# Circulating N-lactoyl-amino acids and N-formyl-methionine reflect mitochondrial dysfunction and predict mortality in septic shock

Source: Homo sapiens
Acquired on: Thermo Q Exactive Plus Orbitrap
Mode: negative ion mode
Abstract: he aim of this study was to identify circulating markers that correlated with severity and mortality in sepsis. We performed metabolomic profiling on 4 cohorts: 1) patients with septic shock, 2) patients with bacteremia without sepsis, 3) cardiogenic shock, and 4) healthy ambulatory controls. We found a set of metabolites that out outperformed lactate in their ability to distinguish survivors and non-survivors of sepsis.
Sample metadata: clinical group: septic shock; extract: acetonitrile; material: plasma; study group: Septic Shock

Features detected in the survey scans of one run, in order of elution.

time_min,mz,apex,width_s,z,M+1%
1.61,201.150,5.0e5,5,-,-
1.61,673.257,4.9e5,4,1,45
1.61,121.102,4.4e5,5,-,-
1.61,211.134,4.3e5,6,-,-
1.61,221.082,4.0e5,4,-,-
1.61,163.040,4.0e5,4,-,-
1.61,183.103,3.2e5,6,-,-
1.61,253.145,3.2e5,4,-,-
1.61,205.135,3.0e5,5,-,-
1.61,163.077,2.6e5,9,-,-
1.61,431.317,2.4e5,5,-,-
1.61,401.080,2.4e5,4,-,-
1.61,861.550,2.3e5,4,-,-
1.61,327.218,2.1e5,5,-,-
1.61,199.134,1.8e5,6,-,-
1.61,281.619,1.6e5,5,-,-
1.61,689.252,1.6e5,4,-,-
1.61,233.067,1.6e5,5,-,-
1.61,82.954,1.5e5,6,-,-
1.61,437.150,1.4e5,4,-,-
1.61,199.098,1.2e5,5,-,-
1.61,443.175,1.2e5,4,-,-
1.61,224.971,1.2e5,9,-,-
1.61,234.077,1.1e5,5,-,-
1.61,265.075,7.6e4,14,-,-
1.61,201.113,7.4e4,7,-,-
1.61,792.578,6.8e4,6,-,-
1.61,489.359,5.7e4,9,-,-
1.61,267.091,5.4e4,28,-,-
1.61,255.114,4.7e4,18,-,-
1.61,461.328,4.5e4,5,-,-
1.61,233.155,3.7e4,98,-,-
1.63,392.092,7.2e5,4,-,-
1.63,759.566,6.3e5,6,1,50
1.63,761.581,6.2e5,6,1,48
1.63,128.035,4.4e5,6,-,-
1.63,390.961,3.4e5,5,-,-
1.63,348.065,3.4e5,6,-,-
1.63,173.118,3.3e5,7,-,-
1.63,102.064,2.6e5,27,-,-
1.63,202.051,2.0e5,5,-,-
1.63,208.976,2.0e5,5,-,-
1.63,138.056,1.9e5,11,-,-
1.63,103.004,1.9e5,8,-,-
1.63,733.550,1.8e5,6,-,-
1.63,398.117,1.6e5,4,-,-
1.63,787.597,1.5e5,7,1,61
1.63,347.010,1.2e5,4,-,-
1.63,439.374,1.2e5,5,-,-
1.63,869.675,1.2e5,18,1,54
1.63,134.061,9.4e4,4,-,-
1.63,562.252,8.4e4,5,-,-
1.63,149.024,7.1e4,5,-,-
1.63,424.198,6.5e4,13,-,-
1.63,108.046,6.2e4,9,-,-
1.63,181.087,6.2e4,9,-,-
1.63,406.224,6.1e4,8,-,-
1.63,180.030,4.7e4,6,-,-
1.63,249.008,4.4e4,7,-,-
1.65,306.055,7.0e5,9,-,-
1.65,423.240,3.6e5,11,1,23
1.65,85.030,2.7e5,17,-,-
1.65,243.042,2.2e5,5,-,-
1.65,493.281,8.2e4,6,-,-
1.65,89.999,7.0e4,11,-,-
1.65,128.072,6.9e4,14,-,-
1.65,264.046,6.6e4,5,-,-
1.65,85.066,5.5e4,14,-,-
1.65,171.020,4.5e4,62,-,-
1.67,565.363,2.6e5,6,1,29
1.67,626.346,2.0e5,6,1,35
1.67,247.083,1.1e5,13,-,-
1.67,336.160,1.0e5,6,-,-
1.67,200.093,9.2e4,6,-,-
1.67,253.135,7.0e4,5,-,-
1.67,584.357,6.2e4,5,-,-
1.67,297.124,6.2e4,7,-,-
1.67,491.265,4.2e4,5,-,-
1.69,73.030,7.2e5,7,-,-
1.69,177.041,5.0e5,12,1,8
1.69,600.331,4.2e5,6,1,31
1.69,563.347,2.5e5,6,1,38
1.69,568.362,1.6e5,6,1,19
1.69,585.331,1.2e5,5,-,-
1.69,455.029,1.2e5,5,-,-
1.69,457.026,1.1e5,5,-,-
1.69,74.025,8.6e4,67,-,-
1.69,436.284,8.4e4,5,-,-
1.69,527.068,8.2e4,6,-,-
1.69,648.388,7.6e4,5,-,-
1.69,152.035,6.4e4,9,-,-
1.69,213.186,5.9e4,8,-,-
1.69,211.098,5.5e4,28,-,-
1.69,139.088,5.3e4,8,-,-
1.69,81.513,3.7e4,9,-,-
1.69,499.328,3.2e4,5,-,-
1.71,480.310,4.6e5,6,1,28
1.71,328.162,3.9e5,6,2,36
1.71,561.331,3.4e5,6,1,32
1.71,556.326,2.9e5,6,-,-
1.71,624.388,2.7e5,6,1,35
1.71,449.255,1.9e5,6,-,-
1.71,540.331,1.7e5,6,-,-
1.71,90.019,1.4e5,4,-,-
1.71,581.321,1.2e5,6,1,33
1.71,583.338,8.4e4,6,-,-
1.71,370.135,6.0e4,7,-,-
1.71,97.030,2.9e4,24,-,-
1.73,557.321,5.5e5,7,1,26
1.73,500.279,5.1e5,6,1,27
1.73,478.294,3.7e5,5,1,27
1.73,552.331,2.2e5,6,1,29
1.73,498.263,1.4e5,6,-,-
1.73,512.269,1.3e5,6,1,29
1.73,122.025,8.4e4,67,-,-
1.73,256.629,4.3e4,6,-,-
1.73,135.020,2.9e4,25,-,-
1.75,114.020,4.6e5,5,-,-
1.75,476.278,4.3e5,7,1,21
1.75,287.612,1.5e5,11,2,37
1.75,326.065,1.1e5,11,-,-
1.75,262.070,8.3e4,41,-,-
1.75,326.071,4.8e4,8,-,-
1.75,143.991,3.2e4,15,-,-
1.77,452.279,2.5e5,7,1,22
1.77,129.064,1.3e5,13,-,-
1.77,326.061,9.5e4,12,-,-
1.77,162.940,8.6e4,10,-,-
1.77,819.552,8.5e4,7,1,35
1.77,84.029,3.4e4,12,-,-
1.77,227.033,3.4e4,14,-,-
1.77,847.582,3.2e4,5,-,-
1.79,381.086,3.9e5,10,1,13
1.79,214.034,1.2e5,8,-,-
1.79,821.568,5.9e4,8,-,-
1.79,161.914,5.8e4,10,-,-
1.79,526.315,5.6e4,5,-,-
1.79,871.689,4.8e4,20,-,-
1.79,125.025,3.0e4,23,-,-
1.81,211.059,3.1e5,17,-,-
1.81,129.106,1.7e5,8,-,-
1.81,281.101,1.4e5,7,-,-
1.81,263.024,1.2e5,14,-,-
1.81,426.214,1.1e5,14,-,-
1.81,180.055,7.5e4,11,-,-
1.81,142.096,7.1e4,15,-,-
1.81,843.659,5.5e4,24,-,-
1.81,191.056,5.4e4,11,-,-
1.81,764.557,4.2e4,11,-,-
1.81,169.018,4.0e4,12,-,-
1.81,742.550,3.5e4,5,-,-
1.81,829.608,3.3e4,7,-,-
1.81,313.079,3.3e4,16,-,-
1.83,458.003,6.4e5,7,1,16
1.83,129.008,2.9e5,11,-,-
1.83,461.997,1.7e5,7,-,-
1.83,129.031,1.1e5,11,-,-
1.83,885.550,1.1e5,7,-,-
1.83,525.070,8.4e4,7,-,-
1.83,169.048,6.2e4,11,-,-
1.83,123.056,4.6e4,90,-,-
1.83,172.088,4.2e4,13,-,-
1.85,117.030,4.2e5,11,-,-
1.85,379.096,2.6e5,9,1,12
1.85,164.035,1.5e5,19,-,-
1.85,394.057,1.4e5,12,-,-
1.85,153.019,9.5e4,16,-,-
1.85,397.005,7.7e4,10,-,-
1.85,239.129,7.4e4,22,-,-
1.85,149.061,6.8e4,20,-,-
1.85,101.981,6.4e4,14,-,-
1.85,203.997,4.7e4,10,-,-
1.85,398.124,3.7e4,12,-,-
1.85,203.129,3.7e4,19,-,-
1.85,861.549,3.0e4,9,-,-
1.87,113.097,1.6e5,17,-,-
1.87,171.103,1.6e5,28,-,-
1.87,395.007,1.0e5,10,-,-
1.87,132.868,9.1e4,16,-,-
1.87,115.035,7.2e4,5,-,-
1.87,133.051,7.0e4,10,-,-
1.87,626.347,5.9e4,28,-,-
1.87,216.078,5.5e4,15,-,-
1.87,119.947,4.7e4,12,-,-
1.87,439.374,4.0e4,6,-,-
1.87,134.865,3.6e4,18,-,-
1.87,436.975,3.0e4,7,-,-
1.89,211.084,5.4e5,12,1,9
1.89,432.981,3.1e5,10,1,14
1.89,430.984,2.6e5,10,1,14
1.89,243.056,2.3e5,12,-,-
1.89,130.066,1.5e5,13,-,-
1.89,268.998,1.2e5,12,-,-
1.89,211.030,1.1e5,12,-,-
1.89,331.061,8.9e4,11,-,-
1.89,367.037,7.8e4,9,-,-
1.89,133.992,6.7e4,12,-,-
1.89,114.999,6.7e4,15,-,-
1.89,108.020,6.4e4,12,-,-
1.89,166.015,5.4e4,18,-,-
